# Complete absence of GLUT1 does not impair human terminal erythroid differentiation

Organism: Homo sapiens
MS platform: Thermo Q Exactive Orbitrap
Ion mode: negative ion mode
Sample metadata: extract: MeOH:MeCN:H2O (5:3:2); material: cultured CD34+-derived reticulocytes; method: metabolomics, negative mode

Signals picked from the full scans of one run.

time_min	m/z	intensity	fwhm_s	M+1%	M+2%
1.85	253.0931	2.9e4	9	-	-
1.85	94.9235	2.7e4	10	-	-
1.85	227.2011	2.4e4	12	-	-
1.85	277.1808	2.0e4	17	25	-
1.85	608.3188	1.8e4	4	-	-
1.85	256.2361	1.5e4	13	-	-
1.85	359.0657	1.4e4	8	-	-
1.85	184.9151	1.3e4	11	-	-
1.85	295.1374	1.3e4	2	-	-
1.85	122.0234	1.2e4	15	-	-
1.85	146.9818	1.2e4	9	-	-
1.85	117.0543	1.1e4	14	-	-
1.85	622.3344	1.1e4	5	-	-
1.85	556.3228	1.1e4	6	-	-
1.85	557.3203	1.0e4	5	-	-
1.85	193.0863	9.8e3	3	-	-
1.85	178.9419	8.8e3	16	-	-
1.85	134.0234	7.6e3	3	-	-
1.85	256.8462	7.4e3	7	-	-
1.85	101.9794	7.1e3	7	-	-
1.85	116.0339	7.0e3	13	-	-
1.85	73.0279	6.8e3	15	-	-
1.85	419.2471	6.8e3	10	-	-
1.85	138.9092	5.6e3	10	-	-
1.85	389.2368	5.0e3	6	-	-
1.85	198.9309	4.9e3	4	-	-
1.85	96.9206	3.8e3	5	-	-
1.86	146.9647	7.7e4	10	-	-
1.86	102.9553	7.0e4	10	-	-
1.86	299.0265	5.8e4	3	-	-
1.86	119.9456	4.1e4	10	-	-
1.86	129.9744	3.5e4	10	-	-
1.86	242.0376	3.5e4	3	-	-
1.86	129.0544	3.4e4	16	-	-
1.86	143.0701	3.1e4	18	-	-
1.86	243.0355	3.0e4	3	-	-
1.86	115.0386	2.9e4	15	-	-
1.86	172.9569	2.7e4	12	-	-
1.86	594.1229	1.9e4	21	57	-
1.86	201.9054	1.9e4	7	-	-
1.86	349.2043	1.7e4	5	-	-
1.86	461.1161	1.5e4	14	-	-
1.86	121.9426	1.4e4	10	-	-
1.86	263.1287	1.4e4	2	-	-
1.86	743.1398	1.4e4	15	75	64
1.86	329.1151	1.3e4	2	-	-
1.86	88.0388	1.2e4	13	-	-
1.86	111.0186	1.1e4	13	-	-
1.86	95.0235	1.1e4	23	-	-
1.86	195.9050	1.0e4	9	-	-
1.86	215.0321	9.9e3	13	-	-
1.86	300.0255	9.8e3	3	-	-
1.86	297.1197	9.6e3	8	-	-
1.86	446.2288	9.4e3	6	-	-
1.86	226.0065	8.7e3	2	-	-
1.86	227.0037	7.4e3	2	-	-
1.86	251.1126	7.1e3	9	-	-
1.86	142.0497	6.5e3	8	-	-
1.86	595.1004	6.4e3	13	-	-
1.86	74.0232	6.4e3	8	-	-
1.86	99.0436	6.3e3	10	-	-
1.86	276.9916	6.2e3	7	-	-
1.86	375.2575	6.2e3	3	-	-
1.86	137.0343	5.8e3	5	-	-
1.86	131.0337	5.7e3	11	-	-
1.86	155.0006	5.3e3	5	-	-
1.86	639.1281	5.1e3	11	-	-
1.86	176.8833	4.9e3	6	-	-
1.87	271.1089	3.6e4	2	-	-
1.87	101.0229	3.1e4	15	-	-
1.87	199.1695	2.2e4	17	-	-
1.87	307.0461	1.6e4	2	-	-
1.87	174.0009	1.1e4	8	-	-
1.87	273.0751	8.2e3	7	-	-
1.87	232.9243	7.7e3	11	-	-
1.87	255.1139	7.5e3	2	-	-
1.87	100.0025	6.9e3	16	-	-
1.87	88.0024	6.8e3	14	-	-
1.87	529.2783	6.3e3	8	-	-
1.88	345.0498	5.6e4	8	14	9
1.88	249.1130	3.6e4	3	-	-
1.88	309.1532	2.8e4	3	-	-
1.88	544.2683	2.6e4	2	-	-
1.88	253.1444	1.6e4	4	-	-
1.88	155.0702	1.5e4	8	-	-
1.88	335.0212	1.4e4	5	-	-
1.88	195.0443	1.2e4	16	-	-
1.88	190.0138	6.7e3	12	-	-
1.88	337.0176	6.3e3	4	-	-
1.88	355.2310	6.2e3	7	-	-
1.88	339.1813	7.2e4	2	-	-
1.88	365.1404	6.6e4	2	-	-
1.88	239.0670	5.5e4	2	-	-
1.88	333.1354	4.5e4	2	-	-
1.88	249.1493	4.2e4	2	-	-
1.88	619.2891	3.8e4	2	-	-
1.88	231.1751	3.3e4	2	-	-
1.88	247.1701	3.0e4	3	-	-
1.88	449.1296	2.7e4	6	33	-
1.88	125.0958	1.4e4	4	-	-
1.88	123.9006	1.1e4	8	-	-
1.88	371.0843	9.3e3	5	-	-
1.88	159.0652	8.4e3	12	-	-
1.88	507.1213	8.3e3	10	-	-
1.88	462.1166	6.3e3	12	-	-
1.88	204.1103	5.9e3	8	-	-
1.89	289.1057	7.4e4	2	-	-
1.89	566.3463	5.4e4	3	36	-
1.89	291.1602	3.1e4	2	-	-
1.89	305.0795	2.2e4	2	-	-
1.89	169.0860	2.0e4	5	-	-
1.89	295.0857	1.8e4	10	-	-
1.89	580.3619	1.6e4	3	-	-
1.89	638.3677	8.0e3	3	-	-
1.89	576.3670	6.5e3	6	-	-
1.89	271.1551	6.2e3	4	-	-
1.89	167.8357	6.0e3	3	-	-
1.90	291.1999	7.0e4	3	18	-
1.90	207.1052	4.4e4	9	-	-
1.90	305.0324	3.6e4	8	16	-
1.90	283.1037	3.6e4	8	-	-
1.90	351.1198	3.1e4	2	-	-
1.90	323.1686	2.9e4	3	-	-
1.90	150.0007	2.4e4	3	-	-
1.90	315.0987	2.3e4	4	-	-
1.90	571.2888	2.2e4	2	-	-
1.90	383.0097	1.7e4	7	-	-
1.90	238.9123	1.3e4	5	-	-
1.90	169.8328	1.1e4	3	-	-
1.90	197.8071	1.1e4	3	-	-
1.90	406.2719	9.4e3	8	-	-
1.90	316.8901	9.0e3	4	-	-
1.90	173.0809	7.8e3	15	-	-
1.90	114.0182	7.5e3	11	-	-
1.90	255.1963	6.6e3	7	-	-
1.90	219.0871	6.5e3	8	-	-
1.90	140.9848	6.5e3	15	-	-
1.90	130.0860	6.0e3	11	-	-
1.91	621.3045	6.7e4	3	35	-
1.91	279.1635	6.2e4	2	-	-
1.91	369.1271	4.8e4	2	-	-
1.91	411.0937	4.0e4	2	-	-
1.91	396.1458	3.9e4	2	-	-
1.91	183.0117	3.3e4	4	-	-
1.91	177.0910	3.0e4	2	-	-
1.91	395.1297	2.7e4	2	-	-
1.91	383.0442	1.9e4	2	-	-
1.91	377.1577	1.6e4	3	-	-
1.91	281.1758	1.1e4	5	-	-
1.91	253.2169	8.9e3	16	-	-
1.91	99.0071	7.6e3	10	-	-
1.91	373.2416	7.3e3	12	-	-
1.92	673.1866	3.5e4	3	33	-
1.92	597.3044	3.2e4	2	-	-
1.92	775.2728	1.5e4	3	-	-
1.92	330.2917	6.8e3	3	-	-
1.92	239.1284	5.5e3	5	-	-
1.93	152.0341	7.6e4	3	-	-
1.93	393.1716	7.3e4	3	20	-
1.93	199.1331	6.8e4	3	11	-
1.93	269.1757	6.7e4	3	-	-
1.93	215.1646	4.5e4	4	-	-
1.93	277.1443	4.4e4	2	-	-
1.93	305.2153	3.9e4	3	-	-
1.93	216.8531	2.5e4	8	-	-
1.93	649.1422	1.8e4	3	-	-
1.93	337.1844	1.7e4	2	-	-
1.93	243.1598	1.5e4	4	-	-
1.93	215.1282	9.7e3	2	-	-
1.93	117.0179	8.5e3	14	-	-
1.93	227.1285	7.2e3	5	-	-
1.93	304.0361	7.1e3	7	-	-
1.93	217.8533	6.2e3	3	-	-
1.94	213.1489	7.6e4	5	15	-
1.94	257.1756	3.5e4	2	-	-
1.94	421.2263	3.2e4	1	-	-
1.94	425.1097	2.9e4	2	-	-
1.94	323.1896	2.1e4	2	-	-
1.94	265.1806	1.8e4	3	-	-
1.94	211.1265	1.5e4	12	-	-
1.94	409.1455	1.5e4	3	-	-
1.94	113.0229	8.5e3	14	-	-
1.94	559.3040	2.1e4	2	-	-
1.94	269.2121	1.4e4	3	-	-
1.94	482.7560	6.6e3	7	-	-
1.94	303.1999	6.5e3	2	-	-
1.95	378.1531	4.8e4	2	-	-
1.95	393.1012	4.3e4	2	-	-
1.95	375.1787	4.2e4	2	-	-
1.95	699.2456	4.1e4	2	-	-
1.95	377.1371	3.9e4	2	-	-
1.95	535.3040	3.3e4	2	-	-
1.95	407.1872	3.2e4	3	24	-
1.95	291.1600	2.9e4	4	-	-
1.95	319.2312	1.7e4	2	-	-
1.95	461.2492	1.7e4	2	-	-
1.95	367.2153	1.3e4	2	-	-
1.95	270.2072	1.3e4	3	-	-
1.95	423.1611	9.3e3	2	-	-
1.95	327.2176	5.4e3	8	-	-
